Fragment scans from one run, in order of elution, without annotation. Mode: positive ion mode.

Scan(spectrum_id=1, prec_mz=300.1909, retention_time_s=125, mzs=np.array([89.0582, 133.0866, 177.1131, 283.1746, 284.1790]), intensities=np.array([6, 16, 6, 100, 15]))

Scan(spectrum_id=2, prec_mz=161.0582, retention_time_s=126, mzs=np.array([84.9591, 113.9582, 125.9855, 126.0481, 139.0513, 141.9542, 143.9962, 145.0146, 148.0555]), intensities=np.array([35, 14, 17, 23, 100, 27, 20, 27, 80]))

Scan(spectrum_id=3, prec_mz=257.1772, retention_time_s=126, mzs=np.array([97.0739, 99.1235, 109.1011, 133.0837, 164.8980, 199.0242, 201.1182, 202.0987, 213.0048, 213.9721, 220.9666, 231.0742, 236.0914, 238.9412, 239.0456, 239.1430, 248.9519, 252.9516]), intensities=np.array([44, 70, 77, 17, 11, 33, 56, 42, 13, 36, 34, 42, 45, 44, 23, 100, 38, 31]))

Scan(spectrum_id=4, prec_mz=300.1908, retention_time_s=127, mzs=np.array([133.0855, 177.1112, 283.1750, 284.1768]), intensities=np.array([19, 12, 100, 12]))

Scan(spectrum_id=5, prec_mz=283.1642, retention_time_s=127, mzs=np.array([89.0584, 107.0677, 132.9943, 133.0840, 134.0815, 151.0959, 177.1106, 178.1119, 195.1303, 221.1414, 230.9958, 239.1482, 240.1498, 246.8683, 265.1018, 265.9254, 269.0714, 273.0043]), intensities=np.array([46, 17, 5, 100, 8, 7, 33, 8, 7, 7, 5, 8, 5, 6, 5, 7, 5, 5]))

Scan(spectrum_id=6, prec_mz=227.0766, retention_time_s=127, mzs=np.array([98.9755, 100.9884, 109.1026, 113.0398, 117.0380, 120.0148, 123.0432, 125.0334, 146.0339, 163.0293, 168.1169, 179.0360, 181.0374, 189.0401, 197.0071, 197.0274, 207.0407, 209.9431, 210.0270, 210.9242, 211.0699, 212.0765]), intensities=np.array([21, 14, 14, 18, 28, 18, 16, 26, 26, 20, 6, 26, 100, 22, 25, 25, 16, 13, 21, 20, 76, 45]))

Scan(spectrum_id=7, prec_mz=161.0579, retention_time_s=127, mzs=np.array([84.9578, 126.0427, 133.0156, 139.0528, 141.9527, 144.0021]), intensities=np.array([13, 19, 9, 100, 13, 18]))

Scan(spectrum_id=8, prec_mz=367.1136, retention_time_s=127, mzs=np.array([189.0402, 207.0534, 215.0945, 233.0690, 251.0796, 277.0958, 295.0997, 308.9066, 321.1208, 322.1269, 323.1240, 344.0219, 349.3472]), intensities=np.array([8, 6, 4, 13, 20, 23, 4, 4, 100, 23, 5, 5, 5]))

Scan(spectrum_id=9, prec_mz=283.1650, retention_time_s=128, mzs=np.array([89.0583, 107.0726, 133.0837, 134.0910, 177.1109, 178.1050, 178.1380, 187.0439, 195.1204, 195.1528, 197.1860, 203.1099, 221.1376, 239.1510, 239.2155, 265.1637, 267.2658]), intensities=np.array([100, 8, 99, 13, 54, 8, 6, 7, 30, 7, 9, 6, 9, 8, 8, 9, 4]))

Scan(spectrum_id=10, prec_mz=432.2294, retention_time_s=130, mzs=np.array([87.0415, 149.0786, 151.0932, 166.0584, 171.0676, 185.0963, 194.1132, 195.1200, 197.0802, 215.0908, 216.0934, 227.0838, 259.1194, 260.1104, 261.9603, 277.1389, 278.1306, 303.1445, 347.1707, 383.1869, 384.2095, 412.9825]), intensities=np.array([18, 19, 75, 18, 28, 21, 19, 23, 19, 52, 19, 22, 35, 25, 25, 32, 18, 32, 56, 100, 24, 18]))

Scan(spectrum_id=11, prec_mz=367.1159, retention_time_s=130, mzs=np.array([131.0653, 154.0605, 170.9787, 207.0503, 214.1506, 233.1409, 238.7392, 251.0843, 254.0062, 263.8314, 277.2119, 279.1019, 299.9641, 304.9038, 321.1175, 325.1693, 333.2791, 351.3610, 354.0655, 356.7431, 362.9324, 365.1781]), intensities=np.array([27, 25, 10, 17, 21, 19, 5, 26, 4, 25, 8, 23, 41, 17, 100, 15, 18, 19, 5, 5, 5, 21]))

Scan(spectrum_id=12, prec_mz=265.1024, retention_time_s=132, mzs=np.array([147.0446, 160.0449, 168.0678, 181.0656, 185.0993, 189.0402, 214.0699, 219.0892, 233.0701, 263.1486]), intensities=np.array([50, 55, 84, 100, 87, 38, 14, 27, 74, 66]))

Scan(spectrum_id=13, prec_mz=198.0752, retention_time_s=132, mzs=np.array([132.0451, 154.0537, 156.0503, 156.9611, 174.9717, 175.0351, 176.0688, 176.9772, 178.0413, 178.9712, 188.9703, 192.9803, 193.0418]), intensities=np.array([90, 76, 100, 71, 68, 76, 55, 15, 93, 61, 54, 20, 37]))

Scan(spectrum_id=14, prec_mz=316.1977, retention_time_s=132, mzs=np.array([98.9744, 102.0884, 123.1135, 137.1317, 176.0322, 198.9861, 202.0495, 240.1408, 263.0885, 278.8951, 282.0889, 286.8675, 292.9477, 294.0942, 298.1960, 304.9331, 305.1938, 305.7147, 309.1578]), intensities=np.array([64, 100, 40, 28, 60, 29, 54, 36, 38, 44, 42, 34, 26, 51, 33, 53, 28, 9, 34]))

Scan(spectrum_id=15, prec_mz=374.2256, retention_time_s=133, mzs=np.array([89.0575, 101.0551, 133.0840, 163.0937, 164.0964, 195.1260, 207.1222, 235.0348, 289.8937, 300.8582, 300.8973, 312.9480, 354.8795, 355.2295, 357.2078, 357.2949, 358.2141, 358.8792, 359.2167, 359.2647, 368.8828]), intensities=np.array([11, 5, 7, 5, 6, 4, 12, 5, 4, 8, 6, 4, 6, 4, 100, 7, 19, 4, 6, 5, 6]))

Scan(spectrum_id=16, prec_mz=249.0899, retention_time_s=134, mzs=np.array([145.0487, 146.0412, 152.9829, 154.0551, 160.0549, 161.0496, 167.0509, 175.0570, 189.0399, 196.0597, 202.0610, 203.0180, 207.0516, 212.9545, 215.0923, 218.0782, 221.9267, 227.0825, 228.0770, 229.9965, 233.0878, 245.0715]), intensities=np.array([17, 27, 13, 17, 18, 28, 16, 20, 39, 18, 17, 16, 54, 15, 20, 14, 17, 100, 15, 15, 68, 18]))

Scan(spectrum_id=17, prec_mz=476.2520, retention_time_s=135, mzs=np.array([98.0308, 133.0870, 153.0549, 171.0591, 177.1118, 185.0794, 195.1242, 209.0780, 215.0926, 229.1066, 239.1469, 249.0940, 259.1166, 260.1212, 273.1317, 281.1009, 303.1424, 304.1479, 321.1508, 427.2166, 428.2239, 459.2443]), intensities=np.array([5, 8, 13, 7, 15, 9, 17, 5, 31, 12, 5, 15, 31, 6, 17, 7, 32, 8, 7, 100, 26, 6]))

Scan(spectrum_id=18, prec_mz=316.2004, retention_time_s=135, mzs=np.array([102.0907, 123.1186, 149.0552, 153.0159, 166.0617, 174.9660, 195.0669, 197.0867, 203.0592, 207.0262, 209.0755, 223.0543, 227.0935, 236.1015, 251.1018, 260.9144, 263.0926, 269.1569, 277.0797, 281.1031, 299.1093, 310.9104]), intensities=np.array([100, 21, 14, 14, 11, 12, 15, 27, 13, 13, 23, 10, 12, 17, 20, 18, 11, 9, 17, 16, 17, 10]))

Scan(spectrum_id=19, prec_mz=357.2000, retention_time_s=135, mzs=np.array([89.0564, 99.0451, 101.0570, 119.0672, 133.0828, 145.0878, 185.0807, 189.0438, 189.1129, 207.1231, 213.0816, 239.1535, 251.1517, 259.0250, 273.8793, 295.1718, 302.8898, 310.0560, 313.1941, 320.2466, 337.2049, 352.0406]), intensities=np.array([31, 58, 39, 29, 100, 32, 34, 34, 29, 29, 39, 42, 82, 55, 34, 44, 22, 32, 56, 33, 24, 23]))

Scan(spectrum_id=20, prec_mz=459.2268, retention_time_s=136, mzs=np.array([97.0264, 133.0847, 141.0545, 151.0948, 153.0544, 171.0640, 185.0799, 195.1208, 215.0923, 216.0961, 217.1047, 229.1065, 239.1496, 241.1062, 259.1163, 260.1199, 277.1283, 303.1443, 304.1456, 305.1472, 427.2184, 428.2190]), intensities=np.array([8, 12, 9, 9, 30, 17, 12, 14, 46, 7, 5, 18, 6, 10, 100, 8, 6, 51, 18, 6, 55, 7]))

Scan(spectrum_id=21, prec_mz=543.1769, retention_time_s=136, mzs=np.array([251.0802, 303.0639, 315.0792, 347.0941, 365.1104, 391.1261, 435.1595, 453.1625, 472.2390, 481.2247, 497.1884, 498.1942, 499.2007]), intensities=np.array([7, 4, 5, 5, 8, 13, 4, 5, 4, 5, 100, 25, 5]))

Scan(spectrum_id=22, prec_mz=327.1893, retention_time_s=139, mzs=np.array([89.0592, 107.0679, 131.0695, 133.0846, 177.1111, 178.1142, 221.1426, 239.1469, 283.1785]), intensities=np.array([48, 8, 4, 100, 49, 4, 9, 14, 11]))

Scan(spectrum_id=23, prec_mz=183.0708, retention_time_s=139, mzs=np.array([84.9585, 89.0542, 112.9540, 113.9623, 131.9751, 139.0491, 140.0410, 141.9570, 142.9854, 159.9670, 160.0539, 161.0697, 172.9689, 177.9844]), intensities=np.array([20, 25, 31, 25, 15, 27, 18, 38, 34, 23, 33, 100, 25, 58]))

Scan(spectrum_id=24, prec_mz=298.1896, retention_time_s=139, mzs=np.array([92.0214, 126.1113, 140.1039, 157.0422, 158.1152, 185.0802, 195.0198, 195.0631, 201.0885, 212.9115, 230.9459, 244.8861, 256.9113, 261.2173, 276.9604, 280.1900, 281.1972, 285.2337, 291.1480]), intensities=np.array([17, 17, 72, 72, 67, 86, 82, 99, 82, 52, 65, 84, 59, 34, 100, 66, 97, 17, 35]))

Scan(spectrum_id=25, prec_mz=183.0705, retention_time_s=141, mzs=np.array([90.9474, 97.9647, 108.9615, 117.9662, 131.9734, 141.9607, 159.9702, 161.0381, 171.0349, 171.8265, 174.9900]), intensities=np.array([41, 37, 19, 32, 32, 43, 100, 37, 31, 7, 46]))

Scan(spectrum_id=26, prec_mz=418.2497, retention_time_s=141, mzs=np.array([101.0577, 133.0856, 145.0939, 163.0955, 177.1130, 253.9306, 273.9020, 313.1825, 321.1216, 357.2091, 367.9062, 401.2385, 402.2432]), intensities=np.array([9, 11, 4, 6, 7, 6, 4, 5, 5, 4, 4, 100, 22]))

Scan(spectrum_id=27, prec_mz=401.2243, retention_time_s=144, mzs=np.array([89.0584, 99.0431, 101.0597, 107.0535, 133.0855, 145.0858, 163.0942, 189.1089, 190.1142, 196.1250, 207.1157, 212.1059, 239.1511, 254.8703, 266.0370, 290.0847, 293.9467, 295.1469, 301.9162, 329.8412, 357.2290, 399.2077]), intensities=np.array([50, 20, 17, 23, 100, 47, 23, 48, 17, 17, 16, 18, 20, 20, 17, 30, 20, 22, 18, 17, 34, 15]))

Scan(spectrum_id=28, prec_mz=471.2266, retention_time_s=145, mzs=np.array([97.0286, 109.0288, 133.0820, 141.0523, 153.0541, 171.0640, 185.0780, 195.1182, 215.0902, 220.0995, 229.1109, 239.1466, 241.1065, 242.1076, 255.1002, 259.1158, 260.1193, 285.1311, 303.1441, 304.1512, 347.1698, 347.2159]), intensities=np.array([14, 33, 22, 14, 74, 43, 13, 19, 46, 15, 14, 24, 15, 16, 11, 75, 17, 19, 100, 18, 35, 11]))

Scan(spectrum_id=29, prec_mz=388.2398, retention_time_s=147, mzs=np.array([89.0589, 133.0849, 177.1115, 221.1372, 371.2276, 372.2308]), intensities=np.array([4, 16, 7, 4, 100, 16]))

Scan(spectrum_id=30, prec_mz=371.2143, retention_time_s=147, mzs=np.array([89.0581, 107.0725, 133.0851, 133.1126, 134.0904, 177.1117, 178.1128, 221.1368, 239.1478, 265.1674, 283.1757, 327.2028]), intensities=np.array([41, 4, 100, 5, 6, 63, 5, 5, 8, 6, 20, 12]))

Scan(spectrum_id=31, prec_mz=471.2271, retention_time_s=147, mzs=np.array([107.0486, 113.0187, 129.0589, 133.0827, 151.0969, 153.0574, 177.1099, 185.0793, 195.1220, 197.0813, 215.0895, 259.1231, 261.0325, 262.1367, 299.0891, 303.1472, 304.1539, 321.1506, 347.1801, 468.2500, 468.2908, 469.2551]), intensities=np.array([10, 12, 12, 18, 26, 34, 16, 19, 41, 14, 32, 38, 10, 14, 12, 21, 10, 10, 13, 100, 16, 55]))

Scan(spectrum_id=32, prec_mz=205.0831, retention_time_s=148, mzs=np.array([123.0787, 139.0542, 145.0163, 161.0639, 164.0257, 168.9262, 182.0666, 183.0772, 185.9308, 188.0696, 189.0452, 203.2495]), intensities=np.array([19, 17, 12, 28, 5, 9, 19, 100, 9, 9, 18, 4]))

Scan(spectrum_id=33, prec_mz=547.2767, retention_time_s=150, mzs=np.array([133.0858, 153.0539, 171.0641, 177.1111, 185.0807, 195.1215, 197.0812, 215.0914, 229.1061, 239.1488, 241.1070, 259.1177, 260.1202, 273.1333, 293.1239, 303.1435, 304.1478, 347.1710, 348.1747, 391.1957, 515.2695, 516.2712]), intensities=np.array([21, 29, 11, 16, 13, 16, 13, 28, 14, 13, 16, 70, 9, 10, 24, 100, 20, 67, 12, 24, 45, 11]))

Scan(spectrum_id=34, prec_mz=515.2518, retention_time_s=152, mzs=np.array([89.0594, 109.0271, 133.0842, 153.0527, 154.0582, 167.0687, 171.0666, 185.0771, 195.1256, 197.0824, 215.0910, 241.1062, 242.1076, 259.1190, 273.1308, 293.1233, 303.1448, 304.1450, 347.1711, 348.1716, 391.1979, 392.1910]), intensities=np.array([13, 18, 17, 28, 13, 12, 30, 21, 23, 22, 47, 13, 22, 80, 14, 74, 100, 14, 74, 37, 55, 15]))

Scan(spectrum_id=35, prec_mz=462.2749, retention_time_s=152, mzs=np.array([133.0864, 177.1094, 445.2646, 446.2678, 447.2723]), intensities=np.array([15, 5, 100, 16, 5]))

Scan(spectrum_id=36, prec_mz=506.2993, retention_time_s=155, mzs=np.array([89.0576, 133.0855, 177.1109, 189.1115, 195.1196, 239.1439, 437.2341, 489.2903, 490.2919, 491.2910]), intensities=np.array([7, 21, 9, 5, 4, 5, 9, 100, 24, 9]))

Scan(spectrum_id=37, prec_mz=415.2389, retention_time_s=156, mzs=np.array([89.0583, 90.0640, 133.0852, 134.0875, 177.1112, 216.1238, 221.1376, 239.1485, 283.1754, 315.1499, 327.2003, 371.2204, 398.2404]), intensities=np.array([38, 5, 100, 10, 58, 5, 15, 9, 7, 7, 11, 8, 4]))

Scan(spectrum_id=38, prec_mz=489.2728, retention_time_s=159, mzs=np.array([107.0725, 125.0590, 133.0834, 147.0494, 197.0860, 204.9956, 207.0601, 222.1389, 233.0594, 239.1469, 240.1535, 241.1041, 273.1358, 315.1349, 317.1562, 319.0621, 321.1857, 347.1673, 373.6933, 395.0939, 441.2403, 463.1414]), intensities=np.array([25, 36, 46, 25, 30, 33, 30, 28, 36, 26, 27, 24, 31, 100, 33, 24, 24, 27, 24, 31, 26, 27]))

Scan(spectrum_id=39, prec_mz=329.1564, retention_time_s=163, mzs=np.array([89.0595, 109.0257, 125.0557, 129.0534, 133.0873, 153.0536, 163.0956, 167.0697, 173.0784, 174.0857, 185.0750, 193.0639, 215.0888, 217.1022, 241.1030, 249.1060, 259.1147, 261.1297, 263.1059, 263.1401, 303.1441, 320.1030]), intensities=np.array([43, 20, 12, 15, 11, 26, 10, 18, 100, 10, 12, 12, 10, 68, 15, 14, 21, 50, 11, 10, 25, 54]))

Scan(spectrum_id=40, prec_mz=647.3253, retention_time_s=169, mzs=np.array([133.0864, 195.1240, 215.0880, 239.1451, 241.1040, 259.1200, 283.1713, 285.1321, 303.1429, 305.1532, 347.1689, 348.1721, 359.1647, 373.1845, 391.1964, 392.2012, 435.2234, 479.2444, 600.2692, 643.3539, 644.3520, 645.3577]), intensities=np.array([22, 10, 16, 11, 15, 31, 10, 24, 56, 10, 98, 11, 10, 13, 70, 16, 21, 14, 13, 27, 100, 71]))

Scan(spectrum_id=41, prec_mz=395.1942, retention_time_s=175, mzs=np.array([89.0588, 109.0290, 129.0517, 133.0862, 151.0941, 153.0514, 173.0778, 177.1101, 195.1226, 197.0825, 217.1032, 239.1475, 241.1066, 261.1313, 285.1319, 303.1411, 305.1570, 306.1565, 347.1705, 349.1818, 391.1951, 393.2085]), intensities=np.array([34, 27, 23, 38, 28, 37, 86, 22, 23, 29, 85, 18, 25, 100, 18, 20, 93, 18, 31, 65, 43, 22]))

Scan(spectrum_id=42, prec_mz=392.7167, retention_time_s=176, mzs=np.array([89.0592, 109.0272, 125.0572, 133.0858, 135.0434, 151.0956, 153.0553, 173.0766, 177.1140, 195.1211, 215.0879, 217.1032, 239.1493, 241.1102, 259.1102, 261.1314, 283.1741, 285.1333, 305.1568, 347.1709, 349.1864, 391.1956]), intensities=np.array([30, 31, 15, 40, 14, 27, 63, 28, 33, 42, 15, 45, 43, 23, 15, 100, 25, 20, 58, 18, 28, 44]))

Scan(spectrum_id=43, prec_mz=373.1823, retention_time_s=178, mzs=np.array([89.0588, 90.0721, 107.0688, 125.0558, 173.0746, 174.0839, 175.0968, 189.1091, 213.0457, 217.1013, 241.1134, 245.1286, 261.1264, 286.1340, 311.7915, 332.1013, 341.4024, 343.1329, 349.1850, 352.1746, 355.7158, 357.1104]), intensities=np.array([67, 36, 55, 37, 68, 41, 64, 41, 42, 85, 54, 36, 100, 35, 38, 35, 38, 44, 46, 47, 39, 49]))

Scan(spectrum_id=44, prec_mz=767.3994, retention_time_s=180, mzs=np.array([109.0289, 153.0549, 241.1070, 285.1302, 329.1605, 330.1732, 373.1825, 391.1996, 392.2054, 417.2103, 435.2270, 436.2214, 479.2489, 480.2514, 523.2703, 524.2783, 525.2827, 567.3031, 568.2990, 611.3256, 735.4021, 736.4103]), intensities=np.array([19, 11, 22, 15, 17, 9, 17, 19, 11, 11, 41, 10, 100, 19, 59, 18, 7, 53, 15, 12, 24, 11]))

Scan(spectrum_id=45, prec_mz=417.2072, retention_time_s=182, mzs=np.array([89.0604, 109.0267, 129.0524, 133.0855, 151.0950, 153.0554, 173.0773, 174.0818, 177.1110, 195.1250, 217.1030, 239.1462, 241.1068, 261.1303, 285.1331, 303.1432, 305.1573, 347.1691, 349.1829, 391.1942, 392.2014, 393.2089]), intensities=np.array([22, 16, 14, 49, 10, 30, 97, 10, 10, 22, 89, 26, 24, 100, 11, 10, 66, 34, 41, 39, 14, 27]))

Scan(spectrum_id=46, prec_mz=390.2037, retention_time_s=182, mzs=np.array([89.0623, 91.0616, 123.1193, 133.0838, 149.0499, 177.0458, 177.1337, 189.0903, 195.1156, 239.1445, 255.7450, 259.1019, 268.0682, 305.1652, 315.1762, 316.8600, 350.1497, 350.1729, 361.1784, 371.2307, 376.2143, 388.1932]), intensities=np.array([31, 37, 33, 100, 33, 28, 33, 33, 58, 59, 39, 51, 42, 29, 34, 33, 32, 30, 38, 39, 40, 61]))

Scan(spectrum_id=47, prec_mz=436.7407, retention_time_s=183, mzs=np.array([89.0579, 109.0262, 125.0578, 133.0841, 153.0554, 173.0791, 177.1118, 195.1237, 217.1036, 239.1478, 241.1096, 256.1701, 261.1282, 283.1776, 305.1561, 327.1985, 347.1665, 349.1845, 373.1886, 393.2066, 413.1787, 435.2185]), intensities=np.array([43, 19, 17, 56, 45, 26, 28, 50, 100, 28, 14, 13, 57, 24, 72, 17, 16, 59, 14, 24, 14, 26]))

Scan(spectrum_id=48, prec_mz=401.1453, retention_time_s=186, mzs=np.array([87.0469, 89.0611, 133.0854, 145.0854, 159.0783, 177.1104, 185.1058, 247.1022, 252.0764, 277.0862, 282.0864, 292.0731, 315.0822, 327.0974, 327.7907, 330.1133, 331.1258, 343.1173, 351.1220, 378.6812, 383.1521, 384.1512]), intensities=np.array([28, 26, 39, 29, 24, 59, 22, 22, 24, 21, 31, 33, 58, 23, 22, 33, 28, 27, 37, 27, 100, 43]))

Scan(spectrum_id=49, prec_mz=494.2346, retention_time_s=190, mzs=np.array([133.0845, 153.0507, 177.1158, 178.1092, 195.1237, 197.0802, 217.1036, 261.1316, 277.0945, 283.1772, 305.1540, 327.2006, 349.1861, 365.1481, 393.2060, 417.2107, 435.2210, 437.2347, 467.2403, 467.7457, 491.2390, 491.7471]), intensities=np.array([27, 29, 34, 26, 27, 26, 81, 53, 25, 40, 40, 33, 46, 24, 34, 26, 37, 46, 42, 25, 36, 100]))

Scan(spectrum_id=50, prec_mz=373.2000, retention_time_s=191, mzs=np.array([89.0579, 111.0779, 131.0493, 133.0835, 137.0584, 177.1149, 195.0552, 217.1028, 219.0874, 227.0290, 233.0776, 239.1404, 261.1022, 287.1393, 292.3510, 325.9942, 327.2177, 328.4095, 342.3837, 352.8985, 356.9000, 371.2166]), intensities=np.array([33, 51, 33, 83, 100, 42, 30, 27, 44, 35, 43, 33, 56, 22, 41, 67, 30, 51, 30, 35, 31, 17]))

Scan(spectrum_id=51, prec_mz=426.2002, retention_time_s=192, mzs=np.array([89.0570, 150.1216, 161.0632, 181.0564, 188.0983, 201.1268, 205.1238, 219.0749, 232.1235, 252.1039, 283.2154, 307.1768, 318.1611, 342.9246, 347.1896, 350.1871, 395.7216, 406.2197, 415.7181, 423.7098, 424.1979, 424.2278]), intensities=np.array([68, 49, 71, 63, 60, 48, 77, 58, 80, 94, 66, 57, 80, 61, 48, 48, 49, 66, 53, 99, 68, 100]))

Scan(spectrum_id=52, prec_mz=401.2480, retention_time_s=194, mzs=np.array([89.0594, 131.0673, 133.0864, 150.1010, 166.0849, 177.1101, 195.1408, 218.0962, 221.1388, 239.1499, 240.1085, 251.0776, 261.1261, 277.0918, 298.1674, 359.1864, 363.7309, 381.1948, 384.2387, 384.7311, 395.2266, 395.7221]), intensities=np.array([57, 13, 100, 13, 26, 57, 15, 14, 25, 24, 19, 15, 11, 29, 14, 14, 11, 60, 15, 17, 65, 15]))

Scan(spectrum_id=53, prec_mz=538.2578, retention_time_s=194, mzs=np.array([133.0846, 177.1136, 181.0503, 207.0550, 217.1046, 241.1014, 261.1190, 262.1358, 287.1362, 305.1571, 349.1772, 359.1675, 383.6977, 393.2101, 425.2587, 478.2194, 506.5712, 511.2641, 523.2606, 530.2739, 535.2659, 535.7748]), intensities=np.array([48, 39, 44, 47, 100, 49, 50, 36, 37, 58, 66, 37, 48, 70, 50, 40, 41, 46, 52, 37, 84, 98]))

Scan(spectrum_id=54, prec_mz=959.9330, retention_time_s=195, mzs=np.array([185.1292, 267.0125, 289.1400, 293.1550, 393.8422, 424.4845, 447.1288, 522.4863, 549.4276, 564.1010, 650.3492, 702.8215, 713.2336, 716.4489, 774.8271, 810.6152, 853.7643, 879.2971, 895.6221, 899.4655, 906.4232, 948.7507]), intensities=np.array([74, 44, 63, 61, 46, 64, 50, 71, 68, 51, 65, 44, 58, 45, 100, 69, 79, 57, 63, 57, 86, 50]))

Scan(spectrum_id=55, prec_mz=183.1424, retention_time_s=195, mzs=np.array([100.0750, 106.9644, 108.9537, 141.9625, 142.9872, 146.9952, 156.1382, 156.1667, 156.1836, 159.9679, 172.0741, 177.9917]), intensities=np.array([27, 8, 7, 5, 6, 10, 100, 8, 6, 13, 4, 9]))

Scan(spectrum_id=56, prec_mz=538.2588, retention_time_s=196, mzs=np.array([217.1050, 239.1493, 251.0823, 253.9952, 261.1317, 305.1606, 320.1735, 331.1611, 347.1709, 374.8207, 393.2165, 404.0354, 410.0398, 437.2334, 506.5439, 511.2720, 514.5073, 523.2703, 523.2908, 535.2669, 535.7656, 536.2758]), intensities=np.array([100, 24, 36, 22, 38, 31, 22, 21, 24, 27, 52, 21, 30, 50, 21, 24, 20, 27, 32, 75, 34, 53]))

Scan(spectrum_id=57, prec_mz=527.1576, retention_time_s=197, mzs=np.array([181.0485, 182.0518, 185.0806, 199.0605, 325.0944, 343.1026]), intensities=np.array([100, 12, 21, 8, 8, 22]))

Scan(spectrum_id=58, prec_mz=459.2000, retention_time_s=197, mzs=np.array([89.0577, 133.0838, 134.0894, 177.1121, 207.0501, 233.0800, 237.0686, 251.0792, 277.0958, 314.8485, 327.2212, 370.1777, 387.1418, 393.2053, 403.7062, 414.1998, 425.2202, 425.7234, 436.2141, 436.7147, 457.1317, 457.2392]), intensities=np.array([28, 21, 10, 21, 10, 12, 12, 61, 26, 10, 10, 19, 12, 10, 11, 11, 44, 17, 100, 35, 10, 18]))

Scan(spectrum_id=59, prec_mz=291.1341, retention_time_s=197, mzs=np.array([99.0381, 101.0251, 101.0577, 110.9733, 181.0460, 205.0916, 207.0402, 218.1001, 233.0729, 243.1195, 247.0845, 249.0690, 251.9199, 256.9940, 261.0933, 273.1397, 277.0997, 279.0639, 284.1380, 289.0553]), intensities=np.array([30, 22, 25, 29, 36, 31, 22, 27, 100, 23, 24, 26, 40, 25, 18, 27, 53, 5, 34, 15]))

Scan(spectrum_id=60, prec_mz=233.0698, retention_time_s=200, mzs=np.array([87.0413, 175.0629, 191.9633, 198.9322, 216.1765]), intensities=np.array([61, 100, 88, 50, 29]))

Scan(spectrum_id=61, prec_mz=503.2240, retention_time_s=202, mzs=np.array([90.0530, 189.0423, 207.0524, 233.0698, 251.0782, 259.0883, 277.0941, 284.1327, 303.1065, 321.1181, 331.1784, 370.1765, 393.1922, 414.2003, 458.2217, 469.2493, 469.7458, 470.2454, 472.2549, 480.2367, 480.7388, 481.2451]), intensities=np.array([5, 10, 20, 21, 27, 5, 20, 6, 9, 10, 5, 6, 5, 6, 6, 36, 46, 7, 8, 100, 32, 14]))

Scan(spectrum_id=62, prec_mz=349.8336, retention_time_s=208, mzs=np.array([87.0413, 89.0585, 102.0638, 131.0727, 133.0846, 134.0849, 142.0904, 143.0683, 147.0902, 155.0997, 164.1062, 166.0868, 175.0911, 177.1113, 196.0809, 221.1351, 233.1098, 239.1453, 241.1161, 265.1617, 283.1770, 299.8951]), intensities=np.array([25, 63, 10, 14, 100, 9, 8, 12, 8, 18, 14, 11, 10, 82, 15, 8, 8, 15, 9, 8, 21, 8]))

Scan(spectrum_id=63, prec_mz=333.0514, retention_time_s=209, mzs=np.array([105.0315, 182.8578, 196.0495, 212.1626, 233.0707, 252.8717, 269.9408, 284.1811, 292.8993, 294.9758, 296.9131, 303.1130, 313.6629, 317.1967, 317.3065, 331.2069]), intensities=np.array([52, 12, 17, 80, 34, 66, 48, 44, 46, 52, 58, 41, 22, 39, 45, 100]))

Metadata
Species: Homo sapiens
MS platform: maXis
Preparation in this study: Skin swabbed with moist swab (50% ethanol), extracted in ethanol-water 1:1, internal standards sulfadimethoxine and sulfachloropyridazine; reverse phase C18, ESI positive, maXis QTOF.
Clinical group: healthy
Material: facial skin swab
Method: C18 reverse phase, ESI positive, maXis
Extract: ethanol-water 1:1
Dataset: Shiseido skin samples
